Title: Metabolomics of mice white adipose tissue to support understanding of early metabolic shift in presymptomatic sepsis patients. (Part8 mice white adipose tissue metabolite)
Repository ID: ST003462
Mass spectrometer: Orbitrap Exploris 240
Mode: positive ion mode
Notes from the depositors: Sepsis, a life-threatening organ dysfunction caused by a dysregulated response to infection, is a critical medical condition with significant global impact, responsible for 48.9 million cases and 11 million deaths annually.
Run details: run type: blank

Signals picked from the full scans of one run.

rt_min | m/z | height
10.35 | 284.267 | 7.2e4
10.35 | 103.050 | 7.2e4
10.35 | 470.812 | 5.3e4
10.36 | 399.272 | 9.6e4
10.36 | 517.778 | 9.0e4
10.36 | 295.226 | 6.0e4
10.37 | 527.403 | 1.9e5
10.37 | 370.295 | 8.5e4
10.38 | 106.086 | 5.7e4
10.39 | 239.200 | 6.7e4
10.39 | 192.008 | 6.4e4
10.40 | 127.112 | 1.1e5
10.40 | 414.270 | 5.6e4
10.41 | 619.528 | 8.5e4
10.41 | 293.247 | 6.3e4
10.42 | 113.096 | 7.8e4
10.42 | 463.342 | 7.7e4
10.42 | 190.988 | 7.5e4
10.42 | 207.174 | 6.8e4
10.42 | 489.314 | 6.2e4
10.43 | 237.221 | 8.3e4
10.43 | 337.272 | 7.7e4
10.43 | 285.206 | 7.1e4
10.43 | 365.303 | 6.6e4
10.43 | 347.125 | 6.6e4
10.43 | 434.852 | 6.2e4
10.43 | 684.204 | 6.0e4
10.43 | 503.799 | 5.8e4
10.43 | 225.111 | 5.4e4
10.44 | 441.330 | 1.1e5
10.44 | 479.371 | 1.0e5
10.44 | 246.178 | 8.1e4
10.44 | 198.185 | 8.0e4
10.44 | 287.149 | 6.6e4
10.44 | 200.165 | 6.5e4
10.46 | 197.154 | 9.1e4
10.47 | 347.316 | 1.8e5
10.47 | 150.113 | 7.2e4
10.47 | 257.248 | 6.4e4
10.48 | 444.299 | 4.3e5
10.48 | 449.254 | 4.2e5
10.48 | 371.101 | 3.1e5
10.48 | 487.210 | 2.7e5
10.49 | 89.085 | 6.4e4
10.49 | 481.817 | 6.1e4
10.49 | 197.117 | 5.5e4
10.50 | 96.044 | 9.6e4
10.50 | 776.573 | 9.2e4
10.50 | 89.964 | 6.1e4
10.50 | 163.112 | 5.9e4
10.50 | 187.096 | 5.4e4
10.51 | 135.102 | 7.5e4
10.51 | 469.296 | 7.1e4
10.51 | 148.097 | 6.2e4
10.51 | 675.419 | 5.9e4
10.51 | 202.144 | 5.8e4
10.52 | 228.232 | 4.0e5
10.52 | 733.553 | 8.3e4
10.52 | 144.066 | 7.2e4
10.52 | 196.126 | 6.2e4
10.52 | 230.890 | 6.1e4
10.52 | 253.946 | 5.1e4
10.53 | 689.525 | 1.1e5
10.53 | 294.920 | 8.7e4
10.53 | 365.303 | 7.6e4
10.53 | 88.022 | 7.2e4
10.53 | 318.264 | 6.6e4
10.53 | 511.327 | 6.4e4
10.53 | 121.954 | 6.1e4
10.53 | 325.310 | 5.5e4
10.54 | 314.269 | 1.9e5
10.54 | 153.127 | 7.6e4
10.54 | 244.227 | 7.0e4
10.54 | 609.881 | 6.9e4
10.54 | 103.075 | 6.4e4
10.55 | 415.211 | 7.0e4
10.56 | 644.494 | 3.5e5
10.56 | 285.279 | 7.9e4
10.58 | 601.471 | 1.6e5
10.58 | 505.390 | 1.4e5
10.58 | 279.232 | 1.4e5
10.58 | 631.392 | 1.1e5
10.59 | 564.359 | 9.2e4
10.59 | 446.801 | 8.9e4
10.59 | 163.075 | 8.7e4
10.59 | 402.357 | 8.1e4
10.59 | 243.195 | 7.6e4
10.59 | 579.363 | 7.4e4
10.59 | 213.160 | 7.2e4
10.59 | 261.221 | 7.0e4
10.59 | 716.438 | 6.8e4
10.59 | 308.280 | 5.8e4
10.60 | 427.378 | 9.7e4
10.60 | 463.343 | 8.1e4
10.60 | 485.356 | 7.3e4
10.60 | 313.178 | 6.9e4
10.60 | 454.767 | 6.8e4
10.60 | 215.126 | 6.7e4
10.60 | 549.416 | 6.4e4
10.60 | 73.969 | 6.0e4
10.61 | 379.238 | 4.5e5
10.61 | 515.262 | 4.0e5
10.61 | 493.281 | 3.4e5
10.61 | 250.086 | 3.3e5
10.61 | 362.211 | 1.9e5
10.61 | 391.342 | 1.5e5
10.61 | 531.237 | 1.4e5
10.61 | 384.194 | 1.4e5
10.61 | 413.324 | 1.1e5
10.61 | 467.875 | 7.6e4
10.61 | 199.133 | 7.4e4
10.61 | 254.248 | 7.2e4
10.61 | 172.170 | 6.1e4
10.61 | 239.200 | 6.0e4
10.61 | 221.154 | 5.7e4
10.62 | 457.400 | 9.3e4
10.62 | 287.149 | 8.3e4
10.62 | 206.988 | 6.8e4
10.62 | 848.517 | 5.6e4
10.63 | 572.453 | 1.1e5
10.63 | 441.330 | 9.5e4
10.63 | 210.110 | 6.8e4
10.63 | 207.159 | 6.7e4
10.64 | 173.117 | 2.4e5
10.64 | 111.080 | 8.5e4
10.64 | 97.101 | 7.9e4
10.64 | 98.079 | 7.6e4
10.64 | 185.154 | 6.5e4
10.64 | 440.268 | 6.3e4
10.65 | 188.128 | 2.4e5
10.65 | 341.209 | 1.8e5
10.65 | 320.279 | 1.4e5
10.65 | 187.133 | 1.0e5
10.65 | 211.206 | 1.0e5
10.65 | 135.080 | 9.8e4
10.65 | 87.085 | 8.2e4
10.65 | 127.075 | 8.0e4
10.65 | 89.085 | 7.1e4
10.65 | 119.086 | 6.4e4
10.65 | 304.942 | 6.1e4
10.66 | 142.123 | 8.1e4
10.66 | 771.476 | 7.6e4
10.66 | 242.248 | 7.1e4
10.66 | 229.143 | 6.9e4
10.66 | 434.853 | 6.1e4
10.67 | 86.060 | 8.2e4
10.67 | 253.143 | 7.3e4
10.67 | 136.990 | 7.1e4
10.69 | 749.463 | 1.4e5
10.70 | 776.574 | 1.1e5
10.70 | 579.362 | 6.5e4
10.70 | 148.973 | 5.9e4
10.71 | 727.450 | 2.6e5
10.72 | 261.221 | 1.9e5
10.72 | 732.547 | 1.7e5
10.72 | 532.710 | 7.5e4
10.72 | 285.298 | 7.1e4
10.72 | 168.102 | 6.2e4
10.73 | 705.437 | 2.6e5
10.73 | 401.337 | 1.8e5
10.73 | 559.289 | 1.6e5
10.73 | 457.350 | 1.4e5
10.73 | 206.988 | 8.3e4
10.73 | 85.101 | 7.5e4
10.73 | 804.490 | 7.2e4
10.73 | 326.147 | 6.5e4
10.73 | 152.969 | 5.7e4
10.74 | 491.309 | 8.6e4
10.74 | 225.185 | 8.1e4
10.74 | 318.264 | 7.3e4
10.74 | 89.964 | 5.9e4
10.74 | 106.086 | 5.7e4
10.74 | 187.096 | 5.7e4
10.75 | 688.521 | 2.5e5
10.75 | 297.279 | 8.7e4
10.75 | 237.185 | 7.3e4
10.75 | 129.048 | 6.3e4
10.75 | 288.290 | 5.8e4
10.76 | 701.409 | 8.8e4
10.76 | 472.780 | 7.4e4
10.76 | 549.507 | 6.5e4
10.76 | 196.126 | 6.4e4
10.76 | 215.126 | 6.1e4
10.77 | 683.424 | 3.7e5
10.77 | 645.499 | 1.2e5
10.77 | 518.812 | 7.7e4
10.77 | 125.032 | 6.8e4
10.77 | 376.820 | 6.4e4
10.77 | 210.111 | 5.5e4
10.79 | 172.170 | 7.5e4
10.79 | 422.311 | 7.3e4
10.79 | 177.956 | 7.0e4
10.80 | 481.817 | 6.8e4
10.81 | 631.393 | 9.3e4
10.81 | 350.326 | 7.3e4
10.82 | 483.377 | 1.4e5
10.82 | 529.382 | 8.8e4
10.83 | 343.296 | 6.9e4
10.83 | 285.206 | 5.6e4
10.84 | 477.301 | 9.8e4
10.85 | 576.378 | 4.0e5
10.85 | 190.988 | 7.1e4
10.85 | 121.954 | 6.4e4
10.85 | 207.174 | 6.1e4
10.85 | 143.107 | 6.0e4
10.86 | 716.515 | 1.1e5
10.86 | 507.369 | 1.1e5
10.86 | 285.298 | 8.4e4
10.86 | 75.811 | 7.7e4
10.86 | 402.358 | 7.3e4
10.87 | 336.326 | 3.4e5
10.87 | 485.356 | 1.4e5
10.87 | 684.297 | 1.3e5
10.87 | 358.308 | 9.4e4
10.87 | 507.793 | 9.1e4
10.87 | 154.123 | 5.7e4
10.88 | 424.363 | 3.7e5
10.88 | 281.247 | 1.4e5
10.88 | 513.322 | 9.2e4
10.88 | 363.311 | 8.4e4
10.88 | 702.536 | 6.8e4
10.89 | 368.425 | 3.3e5
10.89 | 602.429 | 9.2e4
10.89 | 267.231 | 9.2e4
10.89 | 98.079 | 7.7e4
10.89 | 177.956 | 7.0e4
10.89 | 200.165 | 6.6e4
10.89 | 184.144 | 6.3e4
10.89 | 522.753 | 6.3e4
10.89 | 144.102 | 5.7e4
10.91 | 463.342 | 1.6e5
10.91 | 319.284 | 9.2e4
10.91 | 291.232 | 8.3e4
10.91 | 337.329 | 7.9e4
10.91 | 445.288 | 7.4e4
10.91 | 243.195 | 7.1e4
10.91 | 135.102 | 6.4e4
10.91 | 304.942 | 6.4e4
10.91 | 587.867 | 5.8e4
10.91 | 133.960 | 5.7e4
10.91 | 511.327 | 5.6e4
10.91 | 734.569 | 5.6e4
10.91 | 148.097 | 5.4e4
10.92 | 691.350 | 1.9e5
10.92 | 580.416 | 9.4e4
10.92 | 89.085 | 7.2e4
10.92 | 257.248 | 7.0e4
10.92 | 369.384 | 6.8e4
10.92 | 158.117 | 5.3e4
10.93 | 658.510 | 8.9e4
10.94 | 699.267 | 3.0e5
10.94 | 628.463 | 1.8e5
10.94 | 441.330 | 1.6e5
10.94 | 558.403 | 9.7e4
10.94 | 89.071 | 8.3e4
10.94 | 454.767 | 7.2e4
10.94 | 415.211 | 6.7e4
10.94 | 89.964 | 6.1e4
10.95 | 632.277 | 7.5e4
10.95 | 716.437 | 6.5e4
10.95 | 197.117 | 6.3e4
10.95 | 440.268 | 5.4e4
10.96 | 540.447 | 4.4e5
10.96 | 620.404 | 2.8e5
10.96 | 820.599 | 9.5e4
10.96 | 491.309 | 8.1e4
10.96 | 113.096 | 7.3e4
10.96 | 230.183 | 6.8e4
10.96 | 579.361 | 6.7e4
10.96 | 155.047 | 5.8e4
10.97 | 399.358 | 4.9e5
10.97 | 397.304 | 1.2e5
10.97 | 536.389 | 1.0e5
10.97 | 421.340 | 8.5e4
10.97 | 291.195 | 8.0e4
10.97 | 244.227 | 7.4e4
10.98 | 776.573 | 2.0e5
10.98 | 584.437 | 1.9e5
10.98 | 514.376 | 1.2e5
10.98 | 619.527 | 6.4e4
10.99 | 777.577 | 1.6e5
10.99 | 694.496 | 1.3e5
10.99 | 469.295 | 1.0e5
10.99 | 804.490 | 9.0e4
10.99 | 119.086 | 7.5e4
10.99 | 215.126 | 7.4e4
11.00 | 732.547 | 3.1e5
11.00 | 468.290 | 1.5e5
11.00 | 97.101 | 7.9e4
11.00 | 199.126 | 7.9e4
11.00 | 268.227 | 7.1e4
11.02 | 540.411 | 2.0e5
11.02 | 230.890 | 8.1e4
11.02 | 564.359 | 7.9e4
11.02 | 143.107 | 6.3e4
11.02 | 225.185 | 5.9e4
11.03 | 85.101 | 7.4e4
11.04 | 255.232 | 3.9e5
11.04 | 688.521 | 3.8e5
11.04 | 492.364 | 1.0e5
11.04 | 277.214 | 9.1e4
11.04 | 248.258 | 8.4e4
11.04 | 231.232 | 8.1e4
11.04 | 103.075 | 7.2e4
11.05 | 485.809 | 4.0e5
11.05 | 584.472 | 2.4e5
11.05 | 237.221 | 1.8e5
11.05 | 664.427 | 1.6e5
11.05 | 760.464 | 1.5e5
11.05 | 508.323 | 1.4e5
11.05 | 369.428 | 1.1e5
11.05 | 600.698 | 1.0e5
11.05 | 242.248 | 1.0e5
11.05 | 84.044 | 8.1e4
11.05 | 125.032 | 6.7e4
11.05 | 337.272 | 6.6e4
11.05 | 218.212 | 6.3e4
11.06 | 485.306 | 3.9e5
11.06 | 952.577 | 2.4e5
11.06 | 365.303 | 1.0e5
11.06 | 448.337 | 1.0e5
11.06 | 197.154 | 8.5e4
11.06 | 624.236 | 8.3e4
11.06 | 185.154 | 7.2e4
11.07 | 496.385 | 1.7e5
11.07 | 470.351 | 1.1e5
11.07 | 518.812 | 9.0e4
11.07 | 103.050 | 8.1e4
11.07 | 532.710 | 7.1e4
11.07 | 434.852 | 6.0e4
11.08 | 461.363 | 9.7e4
11.08 | 601.374 | 7.0e4
11.08 | 129.048 | 6.9e4
11.09 | 716.516 | 1.2e5
11.09 | 158.096 | 9.2e4
11.09 | 318.264 | 7.4e4
11.09 | 192.008 | 7.1e4
11.09 | 253.142 | 6.4e4
11.10 | 908.552 | 3.1e5
11.10 | 452.358 | 1.4e5
11.10 | 463.293 | 1.2e5
11.10 | 286.274 | 1.0e5
11.10 | 113.132 | 7.6e4
11.10 | 377.326 | 7.0e4
11.10 | 153.127 | 6.8e4
11.10 | 326.147 | 6.8e4
11.11 | 672.489 | 1.4e5
11.11 | 708.457 | 1.3e5
11.11 | 422.327 | 1.1e5
11.11 | 628.500 | 9.0e4
11.11 | 163.075 | 7.7e4
11.11 | 331.889 | 7.5e4
11.11 | 496.340 | 6.4e4
11.11 | 133.959 | 5.7e4
11.13 | 312.363 | 1.8e5
11.13 | 790.588 | 1.1e5
11.13 | 679.341 | 8.7e4
11.13 | 70.065 | 8.3e4
11.13 | 200.165 | 6.0e4
11.14 | 864.526 | 4.5e5
11.14 | 358.368 | 1.9e5
11.14 | 352.321 | 9.8e4
11.14 | 167.034 | 8.5e4
11.14 | 467.301 | 7.8e4
11.14 | 287.269 | 7.7e4
11.15 | 71.086 | 2.6e5
11.15 | 429.240 | 1.7e5
11.15 | 517.778 | 8.2e4
11.15 | 297.279 | 8.1e4
11.15 | 543.842 | 8.0e4
11.15 | 454.767 | 7.2e4
11.15 | 135.969 | 6.1e4
11.15 | 196.126 | 6.1e4
11.15 | 261.148 | 5.4e4
11.16 | 752.482 | 8.3e4
11.16 | 237.185 | 6.8e4
11.16 | 206.988 | 6.8e4
11.16 | 384.838 | 6.1e4
11.16 | 128.964 | 5.2e4
11.17 | 158.962 | 6.3e4
11.17 | 469.329 | 5.6e4
11.18 | 285.298 | 7.5e4
11.18 | 243.195 | 7.0e4
11.18 | 172.170 | 6.1e4
11.19 | 292.285 | 3.5e5
11.19 | 637.305 | 2.6e5
11.19 | 491.309 | 8.6e4
11.19 | 229.143 | 8.4e4
11.19 | 270.279 | 5.3e4
11.20 | 584.437 | 2.1e5
11.20 | 297.240 | 1.8e5
11.20 | 512.316 | 1.6e5
11.20 | 407.336 | 1.2e5
11.20 | 467.875 | 9.1e4
11.20 | 306.300 | 8.2e4
11.20 | 619.527 | 8.1e4
11.20 | 230.183 | 7.1e4
11.20 | 85.101 | 6.7e4
11.21 | 659.287 | 2.7e5
11.21 | 513.322 | 1.3e5
